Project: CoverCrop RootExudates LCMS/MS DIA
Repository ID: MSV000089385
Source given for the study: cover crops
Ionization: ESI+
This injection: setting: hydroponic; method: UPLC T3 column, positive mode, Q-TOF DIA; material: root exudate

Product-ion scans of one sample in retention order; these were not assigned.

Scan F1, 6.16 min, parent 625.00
84.9602: 240; 91.0545: 188; 105.0698: 162; 114.0919: 191; 115.0549: 220; 119.0862: 153; 151.0623: 235; 152.0679: 253; 173.0596: 153; 201.0477: 210; 234.1288: 320; 240.1755: 494; 242.1914: 322; 244.2067: 271; 252.1760: 405; 254.1909: 531; 256.2061: 430; 258.2228: 618; 266.1907: 176; 270.2225: 246; 279.0948: 213; 352.1526: 999; 353.1573: 189; 370.1642: 286; 373.2003: 183; 387.2346: 211; 391.2094: 214; 407.2404: 186; 427.2686: 290; 433.2775: 280; 455.3522: 161; 483.2758: 232; 563.3029: 237; 607.3298: 611; 608.3347: 165; 619.4403: 158

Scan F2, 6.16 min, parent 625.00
84.9600: 392; 91.0548: 298; 105.0705: 254; 114.0921: 333; 115.0545: 305; 119.0855: 227; 151.0622: 421; 152.0685: 434; 173.0593: 256; 201.0469: 359; 234.1288: 378; 240.1751: 701; 242.1904: 607; 244.2065: 405; 252.1756: 590; 254.1910: 880; 256.2063: 672; 258.2222: 999; 266.1905: 300; 270.2223: 385; 279.0949: 420; 349.2002: 235; 352.1531: 605; 370.1631: 665; 373.1989: 357; 387.2340: 303; 391.2095: 353; 407.2417: 315; 427.2681: 494; 433.2755: 448; 452.2062: 272; 483.2780: 449; 563.3033: 342; 607.3303: 992; 608.3343: 251; 619.4404: 377

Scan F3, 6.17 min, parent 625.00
84.9598: 392; 91.0550: 311; 105.0701: 280; 114.0918: 319; 115.0550: 299; 119.0859: 271; 151.0627: 447; 152.0681: 438; 173.0583: 246; 201.0479: 441; 240.1756: 543; 242.1907: 700; 244.2067: 461; 252.1755: 558; 254.1911: 959; 256.2060: 650; 258.2220: 999; 266.1917: 421; 270.2223: 460; 279.0944: 402; 301.1980: 252; 349.1988: 255; 370.1634: 876; 373.1987: 455; 387.2352: 296; 391.2097: 362; 407.2427: 327; 427.2692: 398; 433.2765: 512; 441.1538: 230; 452.2050: 383; 483.2766: 453; 563.3028: 295; 607.3307: 891; 608.3353: 232; 619.4377: 456

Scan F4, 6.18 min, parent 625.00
84.9604: 394; 91.0550: 271; 105.0703: 230; 114.0917: 307; 115.0540: 244; 119.0870: 212; 134.0606: 230; 151.0634: 415; 152.0684: 448; 173.0592: 281; 201.0477: 385; 240.1757: 479; 242.1909: 610; 244.2057: 315; 252.1749: 466; 254.1909: 884; 256.2062: 648; 258.2219: 999; 266.1916: 358; 270.2225: 436; 279.0941: 369; 301.1989: 265; 349.1998: 230; 370.1628: 611; 373.1990: 414; 387.2334: 258; 391.2092: 295; 407.2425: 382; 427.2685: 340; 433.2780: 493; 434.1956: 215; 452.2055: 459; 483.2750: 376; 607.3304: 729; 608.3329: 224; 619.4409: 348

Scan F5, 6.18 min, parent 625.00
84.9599: 377; 91.0544: 273; 105.0695: 238; 114.0926: 275; 115.0545: 291; 119.0860: 208; 128.0623: 211; 134.0603: 435; 151.0625: 382; 152.0688: 536; 173.0596: 232; 201.0476: 360; 240.1749: 425; 242.1911: 474; 244.2074: 277; 252.1755: 435; 254.1909: 823; 256.2067: 547; 258.2221: 999; 266.1916: 419; 270.2216: 446; 279.0949: 347; 301.2008: 250; 329.1366: 231; 367.1523: 287; 370.1634: 303; 373.1990: 296; 391.2107: 231; 407.2439: 340; 427.2694: 196; 433.2762: 402; 452.2052: 282; 483.2765: 297; 486.1666: 203; 607.3311: 789; 608.3327: 210

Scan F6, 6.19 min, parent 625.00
84.9603: 344; 91.0544: 326; 105.0703: 225; 114.0920: 235; 115.0547: 305; 119.0858: 213; 128.0627: 252; 134.0603: 896; 145.1011: 216; 151.0624: 431; 152.0693: 713; 173.0593: 300; 201.0476: 339; 240.1756: 444; 242.1908: 427; 244.2070: 266; 252.1757: 428; 253.1927: 224; 254.1917: 895; 256.2062: 517; 258.2220: 999; 259.2249: 196; 266.1905: 415; 268.2080: 212; 270.2216: 425; 279.0947: 331; 329.1371: 615; 349.1989: 192; 367.1523: 320; 373.2010: 203; 391.2108: 207; 407.2415: 289; 433.2753: 384; 461.1450: 233; 483.2739: 190; 607.3309: 758

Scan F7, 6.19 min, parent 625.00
84.9601: 196; 91.0542: 228; 105.0695: 145; 114.0917: 158; 115.0546: 227; 128.0629: 201; 134.0603: 812; 141.0708: 148; 151.0622: 296; 152.0691: 610; 155.0862: 150; 173.0598: 251; 201.0475: 192; 207.0658: 150; 240.1753: 224; 242.1909: 284; 244.2052: 161; 252.1756: 340; 253.1922: 145; 254.1907: 499; 256.2062: 292; 258.2224: 641; 265.1080: 210; 266.1913: 280; 270.2224: 303; 271.2076: 144; 279.0943: 210; 329.1370: 999; 330.1399: 154; 367.1528: 152; 407.2443: 176; 433.2762: 237; 461.1428: 239; 552.3123: 199; 563.3043: 149; 607.3309: 372

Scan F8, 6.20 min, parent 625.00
84.9602: 125; 91.0548: 179; 105.0341: 87; 105.0703: 95; 115.0549: 150; 128.0626: 150; 134.0605: 460; 141.0708: 106; 151.0625: 168; 152.0690: 358; 153.0709: 119; 155.0866: 110; 173.0597: 230; 183.1181: 90; 201.0485: 112; 207.0663: 94; 240.1757: 143; 242.1910: 162; 244.2064: 91; 252.1761: 204; 254.1914: 272; 256.2066: 162; 258.2222: 335; 265.1082: 155; 266.1914: 162; 270.2228: 188; 279.0940: 118; 281.1159: 92; 329.1364: 999; 330.1402: 177; 426.1907: 93; 433.2773: 130; 461.1423: 185; 552.3117: 143; 563.3058: 110; 607.3303: 151

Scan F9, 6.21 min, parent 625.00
84.9601: 73; 91.0547: 132; 105.0341: 70; 105.0694: 67; 115.0548: 122; 127.0544: 66; 128.0624: 122; 134.0602: 234; 141.0698: 83; 151.0615: 121; 152.0682: 256; 153.0701: 88; 155.0853: 94; 173.0599: 191; 183.1165: 79; 201.0473: 73; 207.0664: 71; 240.1751: 91; 242.1914: 111; 244.2072: 69; 252.1755: 146; 254.1917: 163; 256.2070: 110; 258.2221: 229; 265.1074: 113; 266.1920: 117; 270.2226: 139; 279.0934: 69; 329.1366: 999; 330.1400: 177; 433.2744: 90; 437.2200: 86; 461.1435: 139; 552.3112: 111; 563.3046: 90; 607.3299: 87

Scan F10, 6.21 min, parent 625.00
84.9602: 68; 91.0547: 120; 105.0337: 69; 105.0696: 58; 115.0545: 97; 128.0625: 98; 134.0605: 123; 141.0705: 70; 151.0621: 120; 152.0673: 183; 153.0690: 67; 155.0858: 91; 165.0696: 62; 173.0597: 167; 183.1171: 70; 201.0482: 58; 240.1757: 80; 242.1911: 86; 244.2072: 56; 252.1755: 108; 254.1914: 124; 256.2065: 90; 258.2219: 180; 265.1082: 79; 266.1916: 95; 270.2220: 142; 279.0935: 57; 329.1365: 999; 330.1400: 166; 349.1997: 60; 433.2758: 63; 437.2177: 124; 461.1423: 102; 552.3124: 65; 563.3040: 85; 607.3303: 81

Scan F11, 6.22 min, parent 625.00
84.9600: 67; 91.0550: 120; 105.0341: 58; 115.0545: 81; 127.0539: 53; 128.0626: 94; 134.0611: 85; 141.0701: 65; 151.0625: 121; 152.0676: 170; 153.0702: 64; 155.0858: 77; 173.0600: 148; 183.1169: 64; 201.0482: 63; 240.1752: 85; 242.1916: 75; 252.1757: 101; 253.1953: 65; 254.1917: 139; 256.2068: 85; 258.2224: 178; 265.1074: 68; 266.1919: 80; 270.2223: 190; 271.2122: 83; 279.0945: 65; 327.1935: 54; 329.1369: 999; 330.1410: 166; 349.2002: 78; 433.2733: 62; 437.2174: 186; 461.1432: 96; 563.3051: 69; 607.3326: 99

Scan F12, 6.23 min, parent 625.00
84.9600: 70; 91.0546: 111; 115.0546: 89; 128.0625: 89; 134.0604: 73; 141.0702: 60; 151.0623: 136; 152.0679: 177; 153.0701: 60; 155.0854: 71; 173.0594: 128; 183.1163: 60; 201.0476: 72; 238.1597: 63; 240.1748: 98; 242.1911: 81; 252.1755: 118; 253.1935: 99; 254.1922: 180; 256.2062: 94; 258.2225: 203; 266.1914: 87; 270.2221: 265; 271.2123: 138; 279.0942: 77; 305.1753: 83; 329.1364: 999; 330.1399: 168; 349.2004: 120; 359.2173: 64; 431.3157: 61; 433.2699: 73; 437.2165: 214; 461.1416: 95; 563.3043: 64; 607.3300: 103

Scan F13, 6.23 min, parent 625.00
84.9602: 89; 91.0547: 102; 105.0703: 73; 115.0546: 104; 128.0629: 105; 134.0608: 84; 151.0626: 190; 152.0677: 227; 165.0665: 74; 173.0594: 122; 201.0475: 83; 238.1596: 180; 240.1754: 116; 242.1910: 82; 252.1765: 131; 253.1951: 181; 254.1922: 252; 256.2063: 119; 258.2228: 263; 266.1922: 120; 270.2224: 351; 271.2103: 219; 279.0944: 78; 305.1752: 140; 329.1370: 999; 330.1396: 165; 349.2010: 200; 413.3055: 106; 431.3159: 90; 433.2688: 86; 437.2169: 218; 461.1429: 109; 563.3068: 78; 575.3579: 88; 593.3688: 122; 607.3303: 122

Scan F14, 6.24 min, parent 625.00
84.9602: 163; 91.0548: 179; 112.1129: 160; 115.0547: 160; 151.0635: 355; 152.0684: 386; 173.0589: 190; 201.0489: 160; 238.1601: 671; 239.1637: 149; 240.1745: 218; 242.1914: 158; 252.1759: 286; 253.1946: 472; 254.1922: 444; 256.2067: 196; 258.2222: 503; 266.1918: 215; 270.2223: 535; 271.2094: 525; 279.0939: 159; 305.1759: 283; 329.1365: 999; 330.1404: 176; 349.2001: 425; 413.3057: 290; 431.3160: 237; 433.2652: 166; 437.2173: 245; 453.3365: 185; 461.1423: 188; 471.3472: 273; 575.3588: 236; 579.3173: 174; 593.3699: 347; 607.3300: 225

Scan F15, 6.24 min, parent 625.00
112.1127: 225; 115.0549: 169; 151.0630: 411; 152.0688: 455; 173.0590: 178; 180.0812: 194; 222.1284: 336; 238.1599: 999; 239.1639: 225; 240.1751: 224; 242.1920: 160; 252.1758: 361; 253.1943: 614; 254.1929: 465; 256.2059: 169; 258.2221: 560; 265.1077: 167; 266.1913: 213; 270.2222: 477; 271.2090: 592; 305.1754: 312; 313.1789: 210; 329.1369: 455; 349.2008: 476; 400.2129: 254; 413.3042: 382; 431.3158: 272; 453.3378: 368; 461.1421: 282; 471.3477: 528; 472.3514: 164; 563.3048: 160; 575.3590: 274; 579.3176: 230; 593.3715: 470; 607.3317: 315

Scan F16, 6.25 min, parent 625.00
112.1124: 174; 151.0629: 410; 152.0693: 409; 173.0577: 153; 180.0813: 170; 201.0478: 199; 222.1280: 504; 223.1342: 183; 238.1598: 999; 239.1639: 195; 240.1760: 198; 242.1914: 183; 252.1756: 369; 253.1934: 454; 254.1928: 435; 256.2060: 177; 258.2223: 521; 265.1084: 215; 266.1924: 192; 270.2224: 366; 271.2083: 450; 279.0950: 179; 305.1753: 227; 313.1785: 364; 349.2002: 380; 400.2127: 407; 413.3057: 297; 431.3161: 200; 453.3364: 419; 461.1429: 339; 471.3472: 587; 472.3507: 179; 575.3591: 193; 579.3187: 154; 593.3723: 344; 607.3308: 388

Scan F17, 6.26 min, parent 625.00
84.9601: 198; 112.1126: 185; 134.0604: 208; 151.0630: 619; 152.0691: 582; 173.0599: 215; 201.0479: 188; 207.0660: 213; 222.1286: 999; 223.1331: 269; 238.1598: 988; 240.1752: 341; 242.1915: 267; 252.1750: 486; 253.1933: 419; 254.1918: 563; 256.2073: 221; 258.2220: 696; 265.1082: 346; 266.1919: 240; 270.2224: 427; 271.2093: 381; 279.0937: 200; 305.1747: 220; 313.1788: 588; 349.1997: 393; 400.2126: 596; 413.3054: 286; 453.3360: 429; 461.1428: 501; 471.3469: 596; 472.3522: 202; 563.3044: 222; 593.3727: 290; 607.3301: 649; 608.3351: 193

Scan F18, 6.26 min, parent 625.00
84.9601: 179; 134.0601: 195; 151.0631: 620; 152.0696: 587; 173.0583: 212; 201.0481: 150; 207.0665: 184; 207.1042: 172; 222.1284: 999; 223.1333: 248; 238.1595: 566; 240.1759: 260; 242.1911: 209; 252.1753: 405; 253.1933: 215; 254.1913: 540; 256.2062: 216; 258.2224: 598; 265.1078: 312; 266.1912: 221; 268.2066: 179; 270.2220: 350; 271.2095: 202; 279.0936: 150; 305.1747: 149; 313.1777: 464; 349.1993: 275; 400.2131: 413; 413.3058: 154; 437.2179: 207; 453.3362: 247; 461.1425: 473; 471.3460: 335; 477.3028: 142; 563.3043: 217; 607.3309: 511

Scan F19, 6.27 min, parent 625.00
77.0387: 159; 84.9600: 458; 91.0547: 219; 95.0861: 163; 134.0598: 170; 151.0632: 667; 152.0699: 617; 152.1082: 155; 173.0608: 202; 201.0471: 159; 207.1051: 154; 222.1290: 999; 223.1341: 195; 238.1599: 470; 240.1754: 209; 242.1906: 161; 252.1761: 395; 254.1915: 672; 256.2070: 200; 258.2224: 540; 265.1087: 249; 266.1923: 205; 268.2078: 226; 270.2229: 314; 279.0940: 170; 313.1794: 309; 349.1989: 196; 400.2130: 213; 437.2188: 335; 455.1909: 181; 461.1443: 346; 471.3486: 195; 485.1821: 243; 563.3072: 173; 574.3257: 183; 607.3346: 313

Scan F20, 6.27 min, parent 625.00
84.9603: 183; 91.0551: 171; 128.0625: 162; 134.0605: 295; 151.0631: 999; 152.0698: 884; 152.1076: 173; 173.0581: 239; 201.0479: 185; 222.1285: 745; 223.1333: 164; 238.1592: 450; 240.1751: 184; 252.1756: 403; 254.1908: 694; 255.1940: 164; 256.2058: 205; 258.2220: 559; 265.1072: 186; 266.1910: 214; 268.2067: 304; 270.2224: 320; 279.0938: 168; 313.1783: 198; 329.1371: 197; 375.2143: 160; 437.2167: 530; 455.1896: 343; 461.1427: 251; 471.3469: 172; 477.3017: 160; 485.1798: 645; 486.1805: 178; 571.1797: 171; 574.3235: 194; 607.3323: 248

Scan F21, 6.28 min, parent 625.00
84.9602: 105; 91.0549: 129; 105.0691: 108; 115.0547: 116; 128.0632: 116; 134.0603: 259; 151.0632: 999; 152.0700: 908; 153.0723: 114; 173.0590: 174; 201.0481: 120; 222.1285: 400; 238.1597: 311; 240.1753: 104; 252.1756: 271; 254.1912: 463; 256.2066: 141; 258.2223: 410; 266.1911: 155; 268.2066: 246; 270.2224: 232; 279.0932: 131; 329.1362: 176; 375.2154: 121; 378.1695: 156; 380.1855: 121; 437.2173: 462; 438.2200: 116; 455.1897: 316; 461.1429: 107; 471.3472: 109; 477.3022: 110; 485.1792: 769; 486.1810: 203; 571.1794: 225; 607.3341: 117

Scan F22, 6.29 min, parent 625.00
84.9600: 80; 91.0545: 88; 105.0680: 93; 115.0551: 88; 128.0624: 79; 133.0527: 73; 134.0602: 244; 151.0630: 999; 152.0699: 890; 153.0732: 115; 173.0579: 107; 201.0481: 89; 222.1283: 230; 238.1592: 186; 240.1761: 79; 242.1914: 76; 252.1754: 165; 254.1910: 307; 256.2049: 79; 258.2223: 311; 266.1905: 110; 268.2060: 190; 270.2223: 177; 279.0935: 87; 281.1155: 73; 329.1370: 117; 378.1687: 146; 380.1856: 89; 437.2169: 315; 455.1897: 261; 477.3033: 84; 485.1790: 685; 486.1801: 160; 558.2678: 101; 571.1796: 200; 581.2485: 110

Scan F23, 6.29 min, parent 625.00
84.9602: 85; 91.0552: 81; 105.0692: 80; 115.0550: 85; 133.0537: 80; 134.0604: 253; 151.0631: 999; 152.0702: 922; 153.0725: 96; 173.0584: 106; 201.0476: 86; 222.1285: 214; 238.1601: 146; 240.1757: 87; 242.1913: 103; 252.1758: 131; 254.1910: 256; 258.2225: 313; 266.1910: 130; 268.2069: 274; 269.2141: 78; 270.2228: 182; 279.0943: 87; 302.2474: 199; 329.1380: 105; 332.2585: 236; 378.1690: 136; 410.2690: 87; 437.2175: 229; 455.1909: 195; 477.3027: 84; 485.1793: 576; 486.1828: 133; 558.2663: 100; 571.1794: 197; 581.2484: 102

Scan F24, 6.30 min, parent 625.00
84.9603: 97; 91.0543: 98; 134.0605: 262; 151.0633: 999; 152.0705: 892; 153.0724: 87; 173.0586: 94; 201.0475: 105; 222.1285: 270; 238.1596: 123; 240.1759: 111; 242.1915: 146; 252.1750: 137; 254.1914: 229; 256.2067: 91; 258.2225: 370; 261.1112: 99; 266.1913: 136; 268.2070: 483; 269.2103: 97; 270.2218: 220; 279.0949: 99; 302.2485: 422; 332.2590: 547; 333.2629: 110; 378.1693: 115; 410.2690: 96; 437.2173: 145; 455.1901: 119; 455.3517: 107; 477.3028: 102; 485.1797: 427; 486.1819: 96; 558.2670: 95; 571.1796: 160; 581.2504: 104

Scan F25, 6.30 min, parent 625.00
84.9599: 135; 91.0543: 119; 134.0601: 264; 151.0631: 983; 152.0700: 852; 173.0572: 158; 201.0481: 144; 222.1281: 376; 238.1595: 154; 240.1751: 157; 242.1907: 248; 252.1749: 181; 254.1907: 282; 256.2066: 120; 258.2224: 563; 259.2258: 112; 261.1110: 135; 266.1916: 209; 268.2066: 915; 269.2098: 198; 270.2219: 363; 279.0949: 144; 302.2480: 722; 303.2516: 150; 332.2590: 999; 333.2621: 182; 361.2856: 116; 387.2070: 124; 437.2183: 114; 455.3513: 255; 469.3309: 134; 477.3032: 149; 485.1797: 275; 521.2563: 120; 571.1807: 138

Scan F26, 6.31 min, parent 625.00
84.9601: 161; 91.0544: 127; 115.0550: 132; 134.0605: 235; 151.0634: 849; 152.0699: 658; 173.0579: 183; 201.0478: 157; 222.1285: 373; 236.1441: 153; 238.1585: 131; 240.1757: 164; 242.1919: 249; 252.1756: 229; 254.1920: 360; 256.2068: 150; 258.2226: 826; 259.2248: 159; 266.1918: 261; 268.2068: 999; 269.2093: 215; 270.2227: 436; 279.0948: 161; 302.2487: 685; 303.2524: 131; 332.2596: 900; 333.2628: 196; 361.2871: 198; 387.2039: 180; 453.3367: 138; 455.3526: 285; 469.3316: 167; 477.3026: 170; 487.3423: 132; 521.2559: 178; 607.3328: 175

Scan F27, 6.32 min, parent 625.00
84.9602: 161; 91.0550: 149; 115.0542: 128; 119.0863: 129; 134.0607: 210; 151.0629: 601; 152.0694: 450; 173.0580: 205; 201.0468: 159; 222.1280: 330; 236.1433: 194; 238.1591: 130; 240.1753: 154; 242.1912: 193; 252.1757: 213; 254.1914: 432; 256.2060: 143; 258.2223: 999; 259.2249: 196; 266.1909: 292; 268.2066: 698; 269.2095: 143; 270.2223: 447; 279.0940: 187; 302.2484: 374; 331.2750: 132; 332.2600: 576; 361.2862: 214; 387.2055: 174; 453.3365: 184; 455.3512: 223; 469.3315: 141; 471.3466: 170; 477.3022: 185; 521.2558: 153; 607.3327: 236

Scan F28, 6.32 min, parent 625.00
84.9601: 135; 91.0546: 125; 115.0550: 115; 134.0605: 135; 151.0633: 362; 152.0687: 270; 173.0583: 188; 201.0470: 137; 222.1282: 184; 236.1437: 146; 240.1754: 122; 242.1913: 124; 244.2070: 105; 252.1758: 185; 254.1910: 389; 256.2060: 130; 258.2223: 999; 259.2255: 197; 266.1914: 260; 268.2070: 301; 270.2226: 352; 279.0944: 137; 302.2489: 170; 331.2761: 149; 332.2612: 246; 349.1988: 102; 353.2295: 157; 361.2862: 158; 387.2065: 99; 453.3372: 134; 455.3514: 98; 471.3481: 132; 477.3017: 146; 521.3284: 109; 571.1799: 96; 607.3314: 211

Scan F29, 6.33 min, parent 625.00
84.9601: 124; 91.0549: 134; 105.0702: 99; 112.1125: 152; 115.0546: 139; 134.0609: 89; 151.0626: 201; 152.0686: 187; 173.0582: 192; 201.0476: 146; 205.1602: 91; 222.1283: 101; 236.1438: 105; 240.1756: 105; 242.1905: 98; 252.1758: 231; 254.1913: 388; 256.2066: 120; 258.2224: 999; 259.2251: 194; 266.1914: 295; 268.2068: 166; 270.2226: 326; 279.0945: 147; 331.2754: 115; 332.2612: 112; 349.2001: 99; 353.2300: 198; 383.2287: 103; 418.3322: 140; 453.3359: 106; 477.3013: 123; 485.3266: 101; 521.3301: 94; 557.2969: 109; 607.3338: 197

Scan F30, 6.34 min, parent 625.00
84.9600: 134; 91.0550: 187; 105.0700: 114; 112.1123: 507; 115.0543: 192; 119.0863: 110; 133.0999: 110; 145.1018: 110; 151.0631: 146; 152.0685: 156; 173.0589: 237; 201.0481: 154; 218.0462: 157; 240.1755: 117; 252.1754: 286; 254.1911: 456; 256.2065: 139; 258.2227: 999; 259.2250: 203; 266.1915: 436; 268.2061: 128; 270.2219: 381; 279.0948: 151; 319.1922: 118; 341.1728: 128; 349.1986: 117; 353.2298: 222; 383.2293: 140; 407.2434: 115; 418.3322: 438; 419.3357: 118; 439.2331: 172; 477.3008: 128; 521.3287: 114; 557.2951: 155; 607.3336: 205

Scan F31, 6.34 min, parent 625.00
84.9604: 139; 91.0551: 197; 105.0700: 133; 112.1126: 999; 115.0547: 225; 119.0860: 120; 128.0596: 125; 145.1016: 119; 149.0239: 216; 151.0630: 117; 152.0671: 138; 173.0585: 203; 201.0471: 122; 218.0450: 203; 252.1751: 310; 254.1907: 379; 256.2072: 163; 258.2222: 750; 259.2258: 157; 266.1914: 415; 268.2067: 139; 270.2220: 376; 279.0946: 136; 349.1993: 117; 353.2301: 150; 359.2216: 123; 383.2313: 125; 400.3208: 158; 407.2430: 116; 418.3323: 874; 419.3348: 239; 439.2337: 311; 477.3022: 116; 521.3286: 115; 557.2947: 129; 607.3302: 178

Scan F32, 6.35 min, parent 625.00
84.9605: 107; 91.0544: 136; 105.0702: 113; 112.1126: 999; 115.0544: 195; 119.0858: 123; 121.0287: 205; 128.0605: 97; 145.1011: 111; 149.0239: 542; 152.0674: 91; 173.0583: 141; 201.0472: 111; 207.0662: 171; 218.0453: 150; 238.1589: 97; 252.1752: 303; 254.1910: 282; 256.2070: 129; 258.2220: 475; 266.1916: 311; 268.2066: 126; 270.2220: 296; 279.0946: 119; 301.2164: 112; 349.2003: 97; 359.2199: 178; 395.0744: 228; 400.3211: 167; 418.3321: 894; 419.3354: 230; 439.2329: 395; 440.2353: 97; 493.1687: 96; 521.3289: 92; 607.3325: 131

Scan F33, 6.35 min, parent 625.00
91.0547: 127; 105.0698: 96; 112.1125: 709; 115.0544: 149; 119.0861: 122; 121.0290: 379; 145.1013: 105; 149.0240: 999; 151.0337: 269; 152.0667: 93; 173.0561: 128; 201.0475: 104; 204.9821: 100; 207.0662: 272; 252.1753: 259; 254.1913: 278; 256.2069: 110; 258.2223: 397; 266.1912: 219; 268.2062: 103; 270.2221: 273; 271.2160: 100; 272.2376: 110; 279.0939: 101; 301.2169: 125; 359.2202: 170; 395.0744: 610; 396.0787: 111; 400.3219: 122; 407.2431: 94; 418.3325: 658; 419.3360: 185; 439.2324: 411; 440.2348: 106; 493.1699: 106; 607.3311: 117

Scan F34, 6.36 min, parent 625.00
91.0545: 89; 105.0702: 78; 112.1124: 317; 115.0545: 94; 119.0861: 99; 121.0287: 385; 133.1007: 82; 145.1013: 83; 149.0238: 999; 151.0332: 515; 173.0578: 92; 204.9813: 86; 207.0656: 250; 222.1280: 90; 233.1124: 112; 236.1436: 109; 240.1760: 77; 252.1755: 158; 254.1915: 198; 256.2076: 81; 258.2221: 297; 266.1916: 128; 268.2068: 75; 270.2224: 198; 272.2379: 98; 301.2158: 83; 339.1958: 89; 359.2198: 120; 382.2023: 85; 395.0743: 709; 396.0780: 133; 417.0569: 80; 418.3323: 288; 439.2333: 257; 485.2891: 98; 607.3306: 76

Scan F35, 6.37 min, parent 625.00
91.0546: 87; 105.0699: 87; 112.1123: 170; 115.0550: 93; 119.0861: 113; 121.0287: 388; 124.0224: 87; 145.1011: 91; 149.0238: 991; 151.0330: 999; 152.0353: 86; 173.0586: 89; 207.0662: 251; 222.1280: 195; 233.1115: 194; 236.1441: 172; 240.1749: 95; 244.2064: 105; 252.1756: 129; 254.1909: 222; 258.2221: 305; 266.1909: 117; 270.2218: 240; 272.2368: 132; 339.1936: 162; 349.2004: 87; 359.2199: 126; 382.2018: 138; 395.0739: 729; 396.0784: 130; 418.3311: 143; 439.2335: 165; 469.3296: 96; 485.2895: 212; 543.3417: 144; 607.3308: 92

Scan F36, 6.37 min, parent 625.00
91.0546: 82; 105.0706: 80; 119.0864: 98; 121.0290: 205; 124.0222: 78; 133.1010: 83; 145.1012: 79; 149.0238: 531; 151.0331: 999; 152.0359: 80; 152.0685: 107; 173.0566: 78; 207.0657: 123; 222.1284: 254; 233.1119: 194; 236.1438: 173; 240.1752: 75; 244.2066: 101; 252.1761: 90; 254.1911: 179; 258.2222: 228; 266.1913: 85; 270.2216: 174; 272.2380: 85; 339.1941: 148; 343.1903: 72; 359.2199: 102; 382.2021: 115; 395.0743: 305; 451.3204: 74; 469.3305: 78; 481.2899: 70; 485.2896: 247; 543.3430: 272; 544.3469: 82; 607.3295: 87

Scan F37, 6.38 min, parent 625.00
91.0548: 94; 119.0865: 116; 121.0286: 130; 124.0222: 83; 133.1006: 86; 134.0603: 84; 145.1013: 89; 149.0241: 307; 151.0330: 999; 152.0358: 75; 152.0690: 174; 173.0571: 95; 207.0662: 76; 222.1285: 374; 223.1335: 83; 233.1120: 200; 236.1440: 225; 240.1749: 90; 244.2070: 116; 252.1756: 106; 254.1915: 168; 258.2222: 271; 266.1915: 95; 270.2220: 197; 272.2372: 75; 339.1929: 141; 343.1890: 89; 359.2192: 114; 382.2018: 85; 395.0734: 110; 469.3302: 86; 485.2899: 318; 486.2924: 80; 543.3435: 377; 544.3458: 112; 607.3293: 99

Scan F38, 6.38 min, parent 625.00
91.0545: 105; 105.0698: 105; 119.0859: 124; 121.0289: 120; 133.1012: 109; 134.0607: 168; 145.1009: 103; 149.0235: 170; 151.0331: 999; 152.0698: 321; 173.0582: 136; 201.0472: 103; 207.1054: 103; 222.1284: 560; 223.1340: 117; 233.1119: 204; 236.1440: 373; 237.1482: 97; 244.2060: 106; 252.1758: 134; 254.1908: 223; 258.2223: 365; 266.1915: 134; 270.2219: 277; 272.2368: 97; 275.1646: 161; 339.1940: 141; 341.2099: 101; 343.1889: 144; 351.2157: 118; 359.2198: 127; 469.3304: 130; 485.2896: 393; 543.3432: 447; 544.3463: 124; 607.3316: 147

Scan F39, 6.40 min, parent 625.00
91.0548: 184; 105.0696: 176; 119.0862: 197; 121.0288: 258; 121.1012: 234; 134.0609: 328; 151.0333: 707; 152.0696: 584; 173.0596: 200; 221.1205: 208; 222.1282: 889; 223.1339: 205; 233.1131: 174; 236.1439: 999; 237.1475: 226; 252.1757: 324; 254.1910: 470; 258.2224: 687; 266.1922: 247; 270.2221: 548; 271.2167: 200; 272.2381: 522; 275.1651: 657; 279.0950: 185; 333.2064: 206; 337.2012: 222; 341.2091: 399; 343.1888: 297; 351.2157: 387; 405.3120: 185; 441.2103: 347; 455.2252: 619; 469.3307: 246; 485.2886: 451; 543.3440: 333; 607.3320: 241

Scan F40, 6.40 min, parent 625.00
84.9601: 184; 105.0700: 161; 121.0290: 222; 121.1018: 203; 134.0611: 212; 151.0331: 266; 152.0696: 390; 173.0586: 175; 201.0479: 207; 221.1216: 198; 222.1288: 560; 236.1443: 999; 237.1489: 246; 252.1752: 404; 253.1949: 207; 254.1917: 439; 258.2225: 649; 266.1913: 218; 270.2228: 550; 272.2380: 840; 275.1649: 585; 279.0948: 184; 333.2077: 184; 337.2019: 290; 341.2094: 512; 343.1890: 246; 351.2157: 332; 405.3122: 180; 441.2103: 735; 454.2222: 165; 455.2260: 676; 469.3304: 195; 485.2886: 280; 493.1697: 228; 575.3578: 272; 593.3683: 357
